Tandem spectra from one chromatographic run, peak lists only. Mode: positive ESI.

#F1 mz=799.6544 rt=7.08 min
Large	184.074
Medium	185.077, 186.079, 391.285, 392.289, 786.599
Small	149.023, 219.176, 363.181, 580.536, 581.340, 743.458, 787.610, 796.616

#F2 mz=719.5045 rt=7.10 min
Large	184.074, 369.352
Medium	59.064, 333.204, 351.213, 683.540
Small	147.119, 151.112, 167.073, 185.074, 315.200, 683.520, 701.538, 702.507

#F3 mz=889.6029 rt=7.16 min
Large	219.174, 799.512, 889.606
Medium	362.172, 524.276, 686.377, 742.439, 743.442
Small	163.111, 363.178, 564.337, 580.341, 581.350, 687.389

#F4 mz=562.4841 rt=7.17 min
Large	517.459, 527.446
Medium	195.123, 201.091, 562.490
Small	89.060, 133.088, 159.080, 177.109, 215.147, 363.317, 471.391, 482.405, 545.464

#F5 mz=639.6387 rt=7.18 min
Large	639.636
Medium	88.113, 534.516, 534.536, 566.255, 622.318
Small	223.044, 264.273, 510.192, 552.532, 566.366, 574.509, 622.400, 622.431

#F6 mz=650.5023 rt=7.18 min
Large	650.504
Medium	334.242, 352.250
Small	88.117, 99.092, 394.263, 542.458, 570.467, 572.478, 590.476

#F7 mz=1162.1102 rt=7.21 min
Large	610.584
Medium	762.598, 763.602
Small	184.074, 552.542, 574.510, 764.597, 800.632, 1162.125

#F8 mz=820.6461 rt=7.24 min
Large	762.599
Medium	184.074

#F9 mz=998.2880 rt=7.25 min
Large	998.286
Medium	355.068, 371.100, 429.089, 445.118, 963.246
Small	266.999, 281.051, 297.084, 299.064, 341.019, 415.036, 503.108, 519.134

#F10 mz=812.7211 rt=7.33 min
Large	184.074
Medium	185.076, 794.657
Small	125.000, 810.058

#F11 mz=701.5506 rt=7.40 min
Large	701.551
Medium	333.207, 369.354, 643.282, 683.521, 683.547, 684.595
Small	184.062, 184.073, 243.223, 367.332, 383.326, 399.304, 643.313

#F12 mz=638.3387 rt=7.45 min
Large	621.308
Medium	509.181, 529.463, 565.244, 638.339
Small	161.098, 203.103, 223.048, 283.267, 369.352, 453.120, 473.392, 490.397, 621.493

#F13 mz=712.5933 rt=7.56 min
Large	369.353, 712.583
Medium	309.208, 659.540, 677.552
Small	293.216, 367.334, 367.364, 379.285, 523.469, 615.497, 652.150, 677.521, 695.575

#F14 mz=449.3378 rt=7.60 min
Large	59.062, 419.312, 449.341
Small	162.948, 222.025, 262.250, 410.307, 419.808

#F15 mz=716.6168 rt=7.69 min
Large	369.352
Medium	716.612
Small	149.133, 219.207, 243.214, 295.221, 313.234, 370.347, 371.351, 541.460, 581.476, 581.494, 663.577

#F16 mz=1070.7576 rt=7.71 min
Large	663.453
Medium	607.394, 680.484
Small	495.265, 551.327, 1010.612, 1070.756

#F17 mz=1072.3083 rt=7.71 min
Large	1072.303
Medium	355.072, 371.101, 429.091
Small	266.995, 281.052, 341.012, 445.118, 503.115, 663.454, 664.457, 665.457, 680.474, 1037.275

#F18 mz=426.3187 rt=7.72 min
Large	426.318
Medium	162.946, 264.267, 417.309
Small	69.072, 86.099, 184.077, 217.140, 240.031, 268.121, 307.206

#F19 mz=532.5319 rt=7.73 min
Large	515.412, 532.529
Medium	143.017, 151.096, 329.215
Small	55.023, 89.060, 115.023, 319.285, 333.299, 347.311, 413.287, 515.454

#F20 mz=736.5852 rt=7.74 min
Large	369.352, 736.582
Medium	575.502, 701.566
Small	161.134, 315.196, 333.204, 351.215, 367.340, 370.353, 439.315, 463.308, 719.543, 719.570

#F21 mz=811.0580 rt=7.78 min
Large	184.074, 627.587, 751.581
Medium	750.574
Small	626.582, 790.628, 793.594

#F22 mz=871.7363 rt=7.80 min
Large	813.681
Medium	184.074, 871.736

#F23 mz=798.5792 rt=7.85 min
Large	391.284
Medium	149.024, 184.074
Small	113.133, 167.035, 261.149, 279.159, 408.309, 781.597

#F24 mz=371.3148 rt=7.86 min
Large	129.058, 259.201, 354.339, 354.376
Medium	59.062, 59.066, 162.133, 268.272, 285.013, 288.265
Small	111.052, 148.117

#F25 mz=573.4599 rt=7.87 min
Large	550.626
Medium	59.065
Small	550.657

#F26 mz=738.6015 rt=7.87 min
Large	369.351, 738.597
Medium	703.563
Small	147.117, 161.131, 243.211, 257.227, 317.211, 335.222, 353.235, 685.551, 721.574

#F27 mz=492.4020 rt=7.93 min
Large	102.129, 475.299
Medium	251.046, 307.108, 363.174, 419.231, 492.400
Small	60.087, 101.114

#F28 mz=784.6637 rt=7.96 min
Large	766.651, 784.661
Medium	184.073, 264.269, 586.600, 604.607, 643.598
Small	219.176, 369.353, 601.511, 622.621, 641.582, 642.599, 725.503

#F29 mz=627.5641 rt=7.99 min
Large	627.562
Medium	339.289, 609.603
Small	59.062, 59.069, 59.081, 429.376

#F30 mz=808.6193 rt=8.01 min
Large	667.603
Medium	749.505, 749.620
Small	88.114, 184.074, 389.306, 625.501, 625.523, 625.641, 749.544, 752.569, 773.641, 790.603, 790.647

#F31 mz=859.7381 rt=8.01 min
Large	801.683
Medium	184.073
Small	560.399

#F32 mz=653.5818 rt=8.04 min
Large	653.577
Medium	59.065, 635.613
Small	319.307, 337.286, 370.352, 618.546, 635.598

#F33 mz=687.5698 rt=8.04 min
Large	369.350, 687.567
Medium	341.301, 669.554
Small	161.131, 221.077, 301.217, 319.231, 342.016, 342.304, 430.085, 431.087, 432.083, 652.533

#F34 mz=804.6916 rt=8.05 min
Large	804.687
Medium	184.073
Small	185.076, 186.077, 413.266, 414.267, 621.488, 769.619, 786.670, 801.683

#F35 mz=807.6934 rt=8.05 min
Large	807.687
Medium	748.617
Small	88.114, 184.074, 594.608, 624.628, 624.672, 628.564, 666.591, 748.551, 790.508, 805.079

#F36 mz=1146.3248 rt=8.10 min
Large	1146.325
Medium	355.070, 371.101
Small	223.066, 281.048, 341.020, 429.087, 445.121, 503.105, 519.131, 577.129, 651.148, 1086.652, 1111.288

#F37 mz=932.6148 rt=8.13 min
Large	219.176, 932.609
Medium	199.077, 255.137, 311.202, 764.427, 820.490, 820.519, 876.536, 876.583, 879.731
Small	617.520, 714.457, 897.724

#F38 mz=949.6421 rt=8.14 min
Large	949.638
Medium	219.174, 820.485, 876.551, 932.619
Small	199.076, 255.137, 311.199, 602.321, 714.442, 764.405, 764.439, 889.614, 932.651

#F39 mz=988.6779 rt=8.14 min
Large	932.605, 988.689
Medium	219.173, 255.138, 311.198, 820.477, 876.551, 928.683, 970.727
Small	199.074, 367.265, 577.520, 764.413, 928.648

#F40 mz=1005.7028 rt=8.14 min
Large	1005.702
Medium	219.174, 255.138, 311.199, 820.487, 876.548, 932.611
Small	199.075, 367.264, 423.327, 658.383, 764.425, 988.677, 988.764

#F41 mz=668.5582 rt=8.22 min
Large	668.564
Medium	650.632
Small	191.071, 265.268, 282.280, 300.285, 301.301, 319.315, 347.281, 632.627, 650.523, 650.547, 650.573, 650.602

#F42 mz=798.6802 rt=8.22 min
Large	780.666, 798.672
Medium	149.024, 264.268, 391.284, 600.603, 618.618
Small	167.033, 184.076, 282.279, 465.355, 602.628, 739.561, 758.563

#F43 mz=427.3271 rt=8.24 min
Large	427.326
Medium	162.947, 418.321
Small	86.098, 118.918, 136.931, 163.049, 264.270, 406.337, 410.236, 410.406, 412.329

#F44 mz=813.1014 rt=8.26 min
Large	184.074, 794.695
Medium	264.266, 616.624, 632.624, 632.662, 650.669, 671.602, 671.630, 788.655
Small	264.280, 632.642, 671.656, 794.657

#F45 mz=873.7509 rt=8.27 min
Large	815.699
Medium	184.074, 873.754

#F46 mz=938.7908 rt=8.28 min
Large	391.286, 548.504
Medium	419.351, 475.413, 880.681
Small	113.135, 149.022, 167.035, 167.071, 261.145, 279.161, 408.312, 531.482, 546.797

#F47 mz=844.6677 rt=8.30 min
Large	844.678
Medium	184.074, 682.667
Small	185.077, 186.078, 664.659, 786.601, 809.658, 841.972

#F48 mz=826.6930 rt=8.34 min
Large	815.700
Medium	184.073, 575.500, 654.610, 778.600, 809.630
Small	391.280, 529.399, 553.388, 553.411, 779.599, 808.579, 816.673, 816.703

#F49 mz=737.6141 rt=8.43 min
Large	737.604
Medium	369.354, 370.356, 702.595
Small	161.132, 333.209, 347.272, 432.282, 450.307, 579.539, 702.540, 702.563, 720.576, 720.618

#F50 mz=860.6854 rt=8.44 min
Large	860.698
Small	429.367, 546.467, 669.615, 759.570, 765.486, 793.611, 793.640, 802.710, 825.623, 825.673, 842.631, 852.695, 857.636

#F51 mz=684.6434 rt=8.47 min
Large	666.635, 684.645
Medium	648.622
Small	88.114, 282.279, 300.289, 341.024, 384.375, 429.082, 429.091, 563.064, 616.171, 630.606, 667.187

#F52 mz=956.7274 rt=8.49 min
Large	956.718
Medium	621.483, 921.697
Small	283.209, 577.520, 578.523, 579.522, 595.471, 619.468, 823.672, 903.730, 903.765, 938.729, 953.671

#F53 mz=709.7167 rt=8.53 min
Large	709.712
Medium	88.114, 604.598
Small	59.063, 341.219, 369.364, 453.351, 604.623, 619.499, 622.611

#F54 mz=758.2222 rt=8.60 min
Large	758.219
Medium	281.051, 503.107
Small	147.065, 184.072, 221.085, 295.105, 299.060, 326.968, 341.018, 355.070, 359.031, 415.037, 429.088

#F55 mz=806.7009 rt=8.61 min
Large	746.593
Medium	88.114, 102.129, 184.072, 432.347, 507.397, 533.425, 605.542, 747.485, 789.652
Small	347.181, 369.367, 415.185, 493.413

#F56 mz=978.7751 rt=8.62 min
Large	978.766
Medium	601.519, 943.735
Small	579.535, 600.514, 625.524, 627.525, 633.495, 639.505, 661.481, 663.500, 663.524, 925.746, 961.749

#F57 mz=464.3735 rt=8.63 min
Large	74.098, 343.016, 434.345
Medium	88.115, 149.022, 165.047, 181.032, 341.026, 429.076, 431.082, 447.101, 447.116
Small	207.037, 446.379

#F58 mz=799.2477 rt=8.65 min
Large	799.246
Medium	391.285, 392.289
Small	59.062, 59.072, 113.132, 149.023, 150.025, 167.032, 184.075, 261.150, 262.147, 279.161, 280.167

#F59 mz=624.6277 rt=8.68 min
Large	606.617, 624.623
Medium	531.467, 589.555
Small	263.236, 266.284, 284.292, 337.272, 339.296, 340.359, 369.351, 531.491, 607.524, 607.548

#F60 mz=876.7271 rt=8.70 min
Large	876.724
Medium	603.464, 605.474
Small	293.214, 549.483, 549.507, 551.503, 577.448, 601.516, 631.469, 631.489, 841.689, 859.529, 859.694

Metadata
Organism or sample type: Rattus norvegicus
Sample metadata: material: plasma; genotype: low capacity runner; method: reversed phase LC-QTOF; treatment: caloric restriction 40%; feeding state: Fed; time: 52 weeks of diet
Project: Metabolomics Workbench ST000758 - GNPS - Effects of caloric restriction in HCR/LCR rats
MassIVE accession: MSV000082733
